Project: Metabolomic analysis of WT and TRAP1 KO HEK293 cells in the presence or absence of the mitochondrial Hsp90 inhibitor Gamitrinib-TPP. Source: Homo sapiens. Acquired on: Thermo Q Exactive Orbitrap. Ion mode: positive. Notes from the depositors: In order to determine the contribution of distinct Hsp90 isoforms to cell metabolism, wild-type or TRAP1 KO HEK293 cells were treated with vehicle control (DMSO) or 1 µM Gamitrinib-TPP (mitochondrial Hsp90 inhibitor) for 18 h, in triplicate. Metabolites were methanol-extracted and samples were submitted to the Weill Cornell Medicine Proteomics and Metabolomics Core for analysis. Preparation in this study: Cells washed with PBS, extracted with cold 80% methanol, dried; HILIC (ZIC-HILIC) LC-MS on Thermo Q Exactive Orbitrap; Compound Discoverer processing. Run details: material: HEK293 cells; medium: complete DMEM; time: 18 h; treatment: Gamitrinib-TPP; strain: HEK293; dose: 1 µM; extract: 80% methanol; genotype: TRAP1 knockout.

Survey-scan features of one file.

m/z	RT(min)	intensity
264.047	11.61	2.0e5
189.087	11.61	1.8e5
490.176	11.61	1.2e5
264.055	11.61	1.1e5
96.044	11.61	1.0e5
130.043	11.61	9.2e4
98.984	11.61	8.9e4
361.090	11.61	3.9e4
249.108	11.61	3.5e4
268.060	11.61	3.3e4
131.047	11.63	1.3e5
250.093	11.63	1.2e5
184.089	11.63	9.4e4
184.099	11.63	9.3e4
374.036	11.63	9.3e4
157.045	11.63	7.5e4
184.045	11.63	6.5e4
184.049	11.63	6.0e4
557.103	11.63	3.9e4
159.113	11.63	3.7e4
366.109	11.63	3.1e4
71.072	11.63	1.8e4
172.060	11.65	2.2e5
226.037	11.65	1.9e5
639.122	11.65	1.2e5
333.060	11.65	9.7e4
178.024	11.65	8.7e4
151.096	11.65	8.6e4
137.071	11.65	6.1e4
381.079	11.65	3.4e4
85.048	11.67	1.7e5
194.084	11.67	1.4e5
317.083	11.67	9.3e4
305.101	11.67	9.1e4
112.062	11.67	9.0e4
252.053	11.67	8.0e4
156.138	11.67	7.3e4
641.087	11.67	6.6e4
276.119	11.67	6.5e4
128.143	11.67	6.5e4
103.062	11.67	3.5e4
661.102	11.67	3.1e4
480.113	11.67	3.0e4
284.032	11.69	2.2e5
130.046	11.69	2.2e5
359.148	11.69	9.2e4
722.194	11.69	8.7e4
138.091	11.69	6.8e4
322.017	11.69	6.3e4
149.080	11.69	3.2e4
186.016	11.71	1.1e5
326.030	11.71	1.1e5
457.110	11.71	9.3e4
597.124	11.71	8.9e4
515.161	11.71	6.7e4
126.074	11.71	6.0e4
495.075	11.71	5.6e4
339.077	11.73	1.9e5
168.032	11.73	1.9e5
619.106	11.73	7.5e4
341.028	11.73	6.6e4
348.012	11.73	6.5e4
479.091	11.73	6.4e4
494.126	11.73	5.4e4
370.004	11.75	1.2e5
501.073	11.75	9.7e4
166.086	11.75	9.3e4
207.998	11.75	8.9e4
85.028	11.75	8.2e4
148.096	11.75	6.1e4
362.010	11.75	5.6e4
397.072	11.75	5.1e4
575.141	11.75	4.8e4
233.051	11.75	4.5e4
139.087	11.75	4.5e4
274.068	11.75	4.4e4
148.026	11.75	4.2e4
146.081	11.75	4.0e4
571.100	11.75	3.8e4
148.093	11.75	3.8e4
201.087	11.75	2.3e4
407.166	11.75	2.0e4
361.059	11.77	1.9e5
250.051	11.77	1.4e5
383.041	11.77	6.8e4
414.030	11.77	5.4e4
170.092	11.77	4.8e4
146.981	11.77	4.6e4
94.053	11.77	4.4e4
373.065	11.77	4.0e4
133.061	11.77	4.0e4
108.068	11.77	3.8e4
262.151	11.77	3.8e4
171.045	11.77	3.8e4
130.123	11.77	3.4e4
125.090	11.79	8.2e4
188.176	11.79	5.7e4
144.138	11.79	3.8e4
184.089	11.79	3.8e4
189.135	11.79	3.6e4
120.056	11.79	3.5e4
315.080	11.79	2.9e4
144.066	11.81	1.5e5
293.084	11.81	9.2e4
374.037	11.81	7.0e4
169.134	11.81	4.6e4
325.062	11.81	4.1e4
105.074	11.81	3.5e4
126.077	11.81	3.3e4
125.082	11.81	2.3e4
127.073	11.83	8.4e4
214.006	11.83	7.3e4
131.162	11.83	7.0e4
347.167	11.83	4.6e4
158.081	11.83	4.5e4
98.060	11.83	4.4e4
72.081	11.83	4.2e4
175.071	11.83	4.0e4
96.056	11.83	3.4e4
160.097	11.83	3.2e4
126.128	11.83	3.0e4
143.082	11.83	2.6e4
326.014	11.83	2.5e4
308.076	11.83	2.1e4
111.067	11.83	1.9e4
154.123	11.83	1.8e4
98.071	11.83	1.8e4
169.097	11.83	1.7e4
347.043	11.85	1.2e5
361.074	11.85	9.9e4
369.025	11.85	5.1e4
299.085	11.85	4.6e4
421.112	11.85	3.2e4
242.063	11.85	3.0e4
155.082	11.85	2.6e4
304.017	11.85	2.5e4
152.082	11.85	2.5e4
141.102	11.85	2.1e4
368.029	11.85	2.0e4
768.122	11.87	1.1e5
326.095	11.87	7.8e4
116.034	11.87	7.5e4
140.107	11.87	4.6e4
311.983	11.87	3.5e4
219.035	11.87	2.7e4
123.100	11.87	2.1e4
472.082	11.87	2.0e4
339.093	11.87	2.0e4
135.042	11.87	1.9e4
84.056	11.87	1.9e4
143.107	11.87	1.8e4
319.045	11.87	1.8e4
115.075	11.87	1.6e4
88.039	11.89	1.9e5
157.061	11.89	6.6e4
304.114	11.89	5.7e4
74.024	11.89	5.5e4
131.082	11.89	4.0e4
355.010	11.89	3.6e4
106.046	11.89	3.1e4
790.104	11.89	2.8e4
331.045	11.89	2.5e4
304.175	11.89	2.3e4
235.967	11.89	2.3e4
318.048	11.89	2.2e4
277.103	11.89	2.0e4
125.060	11.89	1.5e4
114.095	11.89	1.5e4
193.983	11.92	8.9e4
333.028	11.92	7.7e4
329.008	11.92	7.4e4
156.027	11.92	3.7e4
182.032	11.92	3.1e4
215.018	11.92	2.6e4
275.171	11.92	2.6e4
212.022	11.92	2.3e4
161.092	11.92	2.2e4
383.056	11.92	1.8e4
96.064	11.92	1.7e4
199.044	11.94	2.1e5
271.033	11.94	5.2e4
79.990	11.94	2.8e4
297.968	11.94	2.4e4
353.058	11.94	1.9e4
184.108	11.94	1.8e4
199.991	11.96	7.4e4
331.147	11.96	5.0e4
177.062	11.96	4.2e4
394.104	11.96	3.4e4
291.155	11.96	2.9e4
385.003	11.96	2.6e4
336.077	11.96	1.9e4
173.165	11.96	1.8e4
233.077	11.98	1.2e5
249.108	11.98	9.2e4
156.964	11.98	6.6e4
395.119	11.98	4.0e4
234.941	11.98	2.3e4
403.014	11.98	2.0e4
345.084	11.98	1.9e4
328.012	11.98	1.9e4
186.185	11.98	1.7e4
277.122	11.98	1.6e4
285.069	12.00	1.7e5
219.097	12.00	1.1e5
275.052	12.00	1.0e5
281.030	12.00	4.3e4
241.079	12.00	3.6e4
147.113	12.00	3.6e4
319.016	12.00	2.7e4
197.990	12.00	2.7e4
250.009	12.00	2.6e4
129.139	12.00	2.2e4
274.092	12.00	2.1e4
391.101	12.00	2.0e4
216.067	12.00	1.6e4
508.100	12.00	1.6e4
610.184	12.00	1.5e4
536.090	12.00	1.5e4
234.035	12.02	1.3e5
263.087	12.02	8.9e4
514.108	12.02	4.2e4
406.985	12.02	4.0e4
297.034	12.02	3.1e4
271.090	12.02	2.7e4
178.946	12.02	2.2e4
413.083	12.02	2.0e4
307.051	12.02	1.6e4
266.173	12.02	1.5e4
257.949	12.02	1.5e4
225.135	12.02	1.5e4
271.104	12.04	1.8e5
164.055	12.04	7.8e4
348.069	12.04	4.3e4
166.051	12.04	2.7e4
301.043	12.04	2.6e4
218.125	12.04	2.3e4
228.037	12.04	2.3e4
200.023	12.04	2.1e4
280.103	12.04	1.8e4
204.087	12.06	7.2e4
193.095	12.06	6.2e4
393.297	12.06	6.0e4
383.116	12.06	5.1e4
263.061	12.06	4.5e4
219.027	12.06	3.3e4
157.074	12.06	3.2e4
89.107	12.06	1.8e4
256.017	12.06	1.7e4
354.077	12.08	5.0e4
178.059	12.08	3.3e4
324.045	12.08	2.9e4
209.069	12.08	2.2e4
104.107	12.08	1.9e4
103.131	12.08	1.5e4
80.948	12.11	8.1e4
142.948	12.11	5.7e4
175.119	12.11	5.2e4
185.032	12.11	3.6e4
82.945	12.11	3.3e4
320.065	12.11	2.9e4
424.996	12.11	2.3e4
96.922	12.11	2.1e4
147.169	12.11	1.9e4
112.087	12.11	1.9e4
121.974	12.11	1.8e4
155.043	12.11	1.6e4
133.097	12.11	1.6e4
251.031	12.11	1.6e4
159.168	12.11	1.5e4
222.005	12.13	2.8e4
220.925	12.13	2.6e4
146.019	12.13	2.5e4
264.013	12.13	2.1e4
249.983	12.13	1.5e4
244.933	12.13	1.4e4
164.930	12.15	3.3e4
183.975	12.15	2.1e4
452.881	12.15	2.0e4
169.097	12.15	1.6e4
86.024	12.15	1.5e4
232.140	12.17	1.3e5
104.992	12.17	7.9e4
260.053	12.17	4.4e4
322.910	12.17	4.4e4
284.086	12.17	3.0e4
168.946	12.17	2.2e4
400.887	12.17	2.1e4
282.035	12.17	1.7e4
321.914	12.17	1.7e4
216.985	12.19	1.0e5
144.928	12.19	4.6e4
290.146	12.19	4.4e4
272.980	12.19	3.1e4
277.978	12.19	3.0e4
302.064	12.19	2.9e4
294.962	12.19	2.4e4
238.967	12.19	2.2e4
290.085	12.19	1.8e4
232.959	12.19	1.7e4
195.003	12.21	6.8e4
298.101	12.21	5.3e4
204.134	12.21	3.5e4
299.960	12.21	2.4e4
298.977	12.21	1.9e4
206.028	12.21	1.6e4
299.121	12.21	1.6e4
176.067	12.21	1.5e4
242.001	12.23	1.2e5
302.080	12.23	5.0e4
224.053	12.23	3.0e4
257.975	12.23	2.8e4
381.103	12.23	2.7e4
320.959	12.23	1.9e4
294.090	12.23	1.8e4
190.047	12.23	1.7e4
281.994	12.23	1.6e4
261.052	12.23	1.5e4
235.993	12.26	1.4e5
417.049	12.26	1.0e5
395.067	12.26	7.0e4
231.041	12.26	4.8e4
392.033	12.26	4.3e4
202.071	12.26	3.3e4
277.046	12.26	2.8e4
289.020	12.26	2.5e4
439.031	12.26	2.3e4
214.011	12.28	1.6e5
267.038	12.28	1.2e5
255.064	12.28	9.3e4
304.161	12.28	7.7e4
277.139	12.28	7.5e4
187.071	12.28	6.6e4
289.079	12.28	5.9e4
219.134	12.28	5.0e4
227.064	12.28	3.9e4
140.082	12.28	2.2e4
442.087	12.28	2.0e4
122.081	12.28	1.7e4
312.002	12.30	1.4e5
431.055	12.30	1.4e5
142.026	12.30	8.3e4
239.070	12.30	7.3e4
373.085	12.30	5.9e4
453.037	12.30	5.2e4
406.038	12.30	4.9e4
267.097	12.30	3.5e4
262.140	12.30	3.2e4
247.140	12.30	2.6e4
263.028	12.30	2.4e4
150.113	12.30	2.3e4
428.021	12.30	2.2e4
202.107	12.30	1.7e4
121.086	12.30	1.6e4
417.091	12.30	1.6e4
478.074	12.32	6.0e4
239.064	12.32	3.9e4
227.125	12.32	2.7e4
449.032	12.32	2.6e4
703.161	12.32	2.4e4
228.098	12.32	1.7e4
164.143	12.32	1.7e4
213.160	12.32	1.6e4
293.991	12.32	1.6e4
275.978	12.32	1.5e4
456.092	12.34	1.6e5
409.073	12.34	1.6e5
136.048	12.34	1.4e5
220.081	12.34	1.0e5
505.027	12.34	9.5e4
261.120	12.34	7.6e4
276.155	12.34	5.9e4
180.087	12.34	4.7e4
508.100	12.34	3.6e4
223.059	12.34	2.9e4
250.092	12.34	2.8e4
280.103	12.34	2.4e4
384.056	12.34	2.0e4
445.142	12.34	1.8e4
642.090	12.34	1.7e4
129.054	12.34	1.4e4
256.007	12.36	6.9e4
678.078	12.36	6.9e4
191.066	12.36	6.3e4
508.171	12.36	5.7e4
434.162	12.36	4.9e4
154.061	12.36	3.1e4
152.022	12.36	2.6e4
700.059	12.36	2.1e4
172.153	12.36	2.0e4
689.109	12.36	1.8e4
153.066	12.36	1.6e4
150.091	12.38	4.8e4
138.066	12.38	4.2e4
550.578	12.38	4.0e4
88.021	12.38	2.6e4
235.022	12.38	2.5e4
730.161	12.38	2.5e4
252.144	12.38	2.4e4
70.455	12.38	2.0e4
